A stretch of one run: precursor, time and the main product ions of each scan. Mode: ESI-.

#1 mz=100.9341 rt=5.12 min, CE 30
|mz|Abundance [%]|
|---|---|
|57.0349|1|
|59.0141|2|
|73.0298|5|
|100.9341|100|

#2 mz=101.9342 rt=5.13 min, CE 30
|mz|Abundance [%]|
|---|---|
|59.0141|15|
|73.0300|31|
|78.0797|5|
|101.9341|100|

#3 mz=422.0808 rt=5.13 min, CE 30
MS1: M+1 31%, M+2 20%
|mz|Abundance [%]|
|---|---|
|51.0207|39|
|61.9888|100|
|117.8453|42|
|260.1468|43|

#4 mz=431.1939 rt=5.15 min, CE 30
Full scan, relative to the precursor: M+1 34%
|mz|Abundance [%]|
|---|---|
|55.9653|11|
|116.9296|28|
|122.9514|12|
|177.9042|22|
|178.9124|13|
|431.1949|100|

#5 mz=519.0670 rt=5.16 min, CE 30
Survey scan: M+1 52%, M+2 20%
|mz|Abundance [%]|
|---|---|
|78.0606|92|
|147.7034|100|
|181.8158|90|
|222.4528|92|

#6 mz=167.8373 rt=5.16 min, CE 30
|mz|Abundance [%]|
|---|---|
|112.1021|24|
|132.8686|100|
|137.1420|26|
|167.8379|39|

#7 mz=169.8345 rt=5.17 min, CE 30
|mz|Abundance [%]|
|---|---|
|125.0248|100|
|132.8683|34|
|134.8660|94|
|169.8341|39|

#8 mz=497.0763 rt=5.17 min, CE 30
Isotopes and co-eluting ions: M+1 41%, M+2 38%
|mz|Abundance [%]|
|---|---|
|108.0223|71|
|248.1616|100|
|346.2358|80|
|456.2633|82|

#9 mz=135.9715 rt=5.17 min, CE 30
|mz|Abundance [%]|
|---|---|
|41.6541|12|
|47.1014|11|
|56.4580|11|
|111.8245|14|
|135.9716|100|

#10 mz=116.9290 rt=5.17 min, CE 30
|mz|Abundance [%]|
|---|---|
|73.0298|1|
|99.9262|2|
|116.9291|100|

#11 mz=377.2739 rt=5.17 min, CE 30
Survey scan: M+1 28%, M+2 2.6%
|mz|Abundance [%]|
|---|---|
|58.9468|100|
|59.9831|92|
|122.0745|92|
|122.9569|96|

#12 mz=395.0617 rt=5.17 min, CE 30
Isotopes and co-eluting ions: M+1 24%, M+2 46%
|mz|Abundance [%]|
|---|---|
|81.7596|73|
|109.1047|79|
|116.9299|100|

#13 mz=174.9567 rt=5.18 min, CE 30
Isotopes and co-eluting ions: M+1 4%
|mz|Abundance [%]|
|---|---|
|44.9984|26|
|118.9668|9|
|130.0593|6|
|146.9619|100|

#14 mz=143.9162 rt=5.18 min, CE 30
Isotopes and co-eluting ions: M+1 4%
|mz|Abundance [%]|
|---|---|
|99.9263|100|
|100.9270|8|
|100.9337|39|
|137.0087|7|
|143.9158|40|

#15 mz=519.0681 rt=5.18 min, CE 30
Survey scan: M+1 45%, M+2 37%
|mz|Abundance [%]|
|---|---|
|56.8125|98|
|124.3650|98|
|219.9310|98|
|247.0144|95|
|510.6933|100|

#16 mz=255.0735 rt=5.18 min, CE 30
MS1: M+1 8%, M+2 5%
|mz|Abundance [%]|
|---|---|
|52.0086|88|
|98.0247|88|
|114.9329|100|

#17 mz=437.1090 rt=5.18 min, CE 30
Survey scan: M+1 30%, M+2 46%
|mz|Abundance [%]|
|---|---|
|65.8100|72|
|87.6951|75|
|93.6750|73|
|171.0786|67|
|269.0350|100|
|340.9675|63|

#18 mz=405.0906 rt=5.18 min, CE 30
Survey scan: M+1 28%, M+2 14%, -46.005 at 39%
|mz|Abundance [%]|
|---|---|
|55.8993|26|
|226.9882|100|
|269.0369|63|
|276.1611|25|

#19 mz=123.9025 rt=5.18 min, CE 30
|mz|Abundance [%]|
|---|---|
|42.2167|6|
|45.8457|5|
|60.7294|6|
|88.2733|6|
|94.0306|8|
|123.9025|100|

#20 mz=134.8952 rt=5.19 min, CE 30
|mz|Abundance [%]|
|---|---|
|134.0478|2|
|134.8677|5|
|134.8952|100|
|134.9167|1|
|134.9223|1|
|134.9399|1|
|135.0317|1|
|135.0461|1|

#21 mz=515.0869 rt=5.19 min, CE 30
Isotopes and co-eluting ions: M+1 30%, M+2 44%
|mz|Abundance [%]|
|---|---|
|72.3497|6|
|88.7209|7|
|347.0122|100|
|348.0115|9|
|461.0988|24|

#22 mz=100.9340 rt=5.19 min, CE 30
|mz|Abundance [%]|
|---|---|
|57.0348|1|
|59.0140|2|
|73.0298|4|
|100.9341|100|

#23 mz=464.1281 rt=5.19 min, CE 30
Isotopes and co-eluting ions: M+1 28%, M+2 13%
|mz|Abundance [%]|
|---|---|
|60.5126|16|
|61.9887|100|
|63.8344|16|
|75.3764|14|
|79.7594|15|
|95.9609|15|
|130.2707|17|
|159.7451|17|
|458.6795|20|

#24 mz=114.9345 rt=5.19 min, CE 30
|mz|Abundance [%]|
|---|---|
|52.9967|3|
|89.4389|4|
|109.3058|3|
|114.9347|100|

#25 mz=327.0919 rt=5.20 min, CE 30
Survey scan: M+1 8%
|mz|Abundance [%]|
|---|---|
|72.9675|22|
|84.0269|20|
|95.8792|23|
|239.1126|100|

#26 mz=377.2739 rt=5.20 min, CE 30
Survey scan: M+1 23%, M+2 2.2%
|mz|Abundance [%]|
|---|---|
|51.1947|89|
|53.8629|100|
|55.2040|85|
|118.3812|86|

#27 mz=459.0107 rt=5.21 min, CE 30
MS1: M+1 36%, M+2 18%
|mz|Abundance [%]|
|---|---|
|78.7211|48|
|116.2577|45|
|116.9293|100|
|129.1788|48|
|245.1547|43|
|429.9737|56|

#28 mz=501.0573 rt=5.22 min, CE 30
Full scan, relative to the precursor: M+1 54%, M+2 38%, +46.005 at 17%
|mz|Abundance [%]|
|---|---|
|116.0844|58|
|116.9296|82|
|128.1363|53|
|336.8320|55|
|406.8235|52|
|439.0198|100|
|465.0344|99|
|472.0212|85|

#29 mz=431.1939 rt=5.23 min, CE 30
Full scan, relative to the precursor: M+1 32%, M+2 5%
|mz|Abundance [%]|
|---|---|
|68.9317|11|
|162.9170|18|
|178.9133|18|
|332.8444|11|
|413.1860|26|
|431.1947|100|

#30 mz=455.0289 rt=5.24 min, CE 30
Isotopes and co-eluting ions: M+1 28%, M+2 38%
|mz|Abundance [%]|
|---|---|
|333.3947|38|
|333.9512|48|
|391.2385|90|
|409.2466|100|
|443.3197|42|

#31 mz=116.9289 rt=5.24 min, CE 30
|mz|Abundance [%]|
|---|---|
|73.0298|1|
|99.9261|2|
|116.9290|100|

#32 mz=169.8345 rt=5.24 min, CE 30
|mz|Abundance [%]|
|---|---|
|125.0250|86|
|132.8686|35|
|134.8655|100|
|169.8349|30|

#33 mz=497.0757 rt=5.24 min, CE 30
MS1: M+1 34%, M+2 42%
|mz|Abundance [%]|
|---|---|
|59.9915|81|
|144.1741|78|
|182.9868|74|
|251.2171|89|
|274.8800|92|
|302.8794|79|
|372.3174|91|
|372.9050|100|

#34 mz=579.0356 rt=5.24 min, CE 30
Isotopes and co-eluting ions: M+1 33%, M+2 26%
|mz|Abundance [%]|
|---|---|
|116.9288|100|
|234.8470|13|
|444.6321|15|

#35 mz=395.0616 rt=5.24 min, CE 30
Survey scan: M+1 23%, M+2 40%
|mz|Abundance [%]|
|---|---|
|77.1471|71|
|89.7111|74|
|116.9295|100|
|136.7526|77|
|150.0320|65|
|218.9955|66|

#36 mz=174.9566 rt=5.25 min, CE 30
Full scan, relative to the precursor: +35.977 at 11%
|mz|Abundance [%]|
|---|---|
|44.9984|21|
|112.0490|7|
|116.9289|5|
|118.9665|10|
|130.0597|7|
|146.9617|100|
|174.9562|10|

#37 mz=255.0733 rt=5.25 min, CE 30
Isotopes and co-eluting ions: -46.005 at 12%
|mz|Abundance [%]|
|---|---|
|72.0356|87|
|124.6924|100|

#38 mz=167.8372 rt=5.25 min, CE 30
|mz|Abundance [%]|
|---|---|
|41.0385|13|
|50.0395|13|
|132.8685|100|
|167.8368|36|

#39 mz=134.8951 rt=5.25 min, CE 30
|mz|Abundance [%]|
|---|---|
|134.0478|2|
|134.8675|6|
|134.8952|100|
|134.9167|1|
|134.9220|1|
|134.9398|1|
|135.0315|1|
|135.0459|1|

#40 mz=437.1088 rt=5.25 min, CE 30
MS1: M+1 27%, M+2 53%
|mz|Abundance [%]|
|---|---|
|186.8550|40|
|202.8366|38|
|269.0350|100|
|343.7639|36|

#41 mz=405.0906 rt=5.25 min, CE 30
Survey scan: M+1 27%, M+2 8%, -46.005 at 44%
|mz|Abundance [%]|
|---|---|
|109.9028|25|
|184.0847|25|
|214.8347|24|
|226.9879|100|
|269.0346|84|
|359.0817|29|

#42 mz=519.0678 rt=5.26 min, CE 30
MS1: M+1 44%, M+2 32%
|mz|Abundance [%]|
|---|---|
|72.0886|80|
|99.0388|70|
|303.2633|87|
|349.0120|100|
|450.7998|83|

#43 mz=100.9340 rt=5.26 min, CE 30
|mz|Abundance [%]|
|---|---|
|57.0348|1|
|59.0141|1|
|73.0298|4|
|100.9340|100|

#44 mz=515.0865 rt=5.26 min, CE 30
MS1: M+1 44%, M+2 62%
|mz|Abundance [%]|
|---|---|
|220.2097|6|
|347.0121|100|
|348.0117|9|
|461.0968|15|

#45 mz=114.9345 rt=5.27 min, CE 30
|mz|Abundance [%]|
|---|---|
|46.1000|3|
|59.7002|3|
|79.5793|4|
|81.2023|4|
|99.9173|3|
|114.9346|100|

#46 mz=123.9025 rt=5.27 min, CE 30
|mz|Abundance [%]|
|---|---|
|40.6288|6|
|42.7379|5|
|50.4934|6|
|73.3973|6|
|90.2616|7|
|97.1391|7|
|111.8831|6|
|123.9026|100|

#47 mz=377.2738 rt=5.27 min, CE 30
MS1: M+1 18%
|mz|Abundance [%]|
|---|---|
|103.0360|12|
|116.9291|100|
|127.8975|14|
|132.9405|13|
|134.8946|16|
|358.8463|19|

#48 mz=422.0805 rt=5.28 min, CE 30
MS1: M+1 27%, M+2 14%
|mz|Abundance [%]|
|---|---|
|61.9886|100|
|64.4566|25|
|89.2560|27|
|91.4206|28|
|101.4306|27|
|108.2693|26|
|276.2166|27|

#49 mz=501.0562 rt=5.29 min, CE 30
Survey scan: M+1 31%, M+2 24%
|mz|Abundance [%]|
|---|---|
|61.9887|53|
|83.0309|43|
|116.9288|100|
|231.0162|51|
|273.2533|48|
|439.0255|79|
|457.1511|52|
|465.0418|53|
|472.0200|60|

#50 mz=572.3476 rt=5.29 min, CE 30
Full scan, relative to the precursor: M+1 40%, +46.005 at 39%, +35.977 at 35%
|mz|Abundance [%]|
|---|---|
|291.1056|10|
|313.8579|11|
|316.7715|12|
|466.3094|18|
|572.3480|100|

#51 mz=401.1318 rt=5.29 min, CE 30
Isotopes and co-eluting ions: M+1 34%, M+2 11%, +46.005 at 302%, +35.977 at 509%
|mz|Abundance [%]|
|---|---|
|251.0271|5|
|269.0347|100|
|270.0339|9|
|343.3839|4|

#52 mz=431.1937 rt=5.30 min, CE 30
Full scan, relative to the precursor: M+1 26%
|mz|Abundance [%]|
|---|---|
|162.9173|10|
|177.9032|11|
|178.9121|16|
|413.1818|19|
|431.1937|100|

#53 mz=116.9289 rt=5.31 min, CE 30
|mz|Abundance [%]|
|---|---|
|73.0298|1|
|99.9261|2|
|116.9290|100|

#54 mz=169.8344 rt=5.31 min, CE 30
|mz|Abundance [%]|
|---|---|
|117.0675|12|
|125.0250|83|
|132.8687|35|
|134.8659|100|
|169.8350|35|

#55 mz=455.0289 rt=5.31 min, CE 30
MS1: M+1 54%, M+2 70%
|mz|Abundance [%]|
|---|---|
|84.0557|32|
|136.1422|32|
|261.0376|39|
|357.0302|34|
|391.2366|95|
|409.2481|100|

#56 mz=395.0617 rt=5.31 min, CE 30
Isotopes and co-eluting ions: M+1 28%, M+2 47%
|mz|Abundance [%]|
|---|---|
|59.0545|20|
|116.9291|94|
|141.8660|22|
|226.9881|84|
|265.1493|100|
|269.0364|89|
|283.0639|29|
|349.0121|60|

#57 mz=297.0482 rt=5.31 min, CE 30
|mz|Abundance [%]|
|---|---|
|64.0450|10|
|149.0101|21|
|264.9847|22|
|278.8201|26|
|281.0177|16|
|297.0486|100|

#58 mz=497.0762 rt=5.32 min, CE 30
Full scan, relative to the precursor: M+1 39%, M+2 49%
|mz|Abundance [%]|
|---|---|
|63.5354|99|
|167.8323|82|
|227.6153|100|

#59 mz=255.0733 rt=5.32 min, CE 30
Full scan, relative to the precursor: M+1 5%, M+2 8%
|mz|Abundance [%]|
|---|---|
|82.4408|89|
|171.6423|100|
|218.8323|83|

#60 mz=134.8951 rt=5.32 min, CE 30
|mz|Abundance [%]|
|---|---|
|134.0479|2|
|134.8677|6|
|134.8952|100|
|134.9167|1|
|134.9222|1|
|134.9397|1|
|135.0314|1|

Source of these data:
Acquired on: Thermo Orbitrap Exploris 120
Material: sterilized milk culture
Strain: isolate DR1
Method: negative ion mode
Group: thermophile
Treatment: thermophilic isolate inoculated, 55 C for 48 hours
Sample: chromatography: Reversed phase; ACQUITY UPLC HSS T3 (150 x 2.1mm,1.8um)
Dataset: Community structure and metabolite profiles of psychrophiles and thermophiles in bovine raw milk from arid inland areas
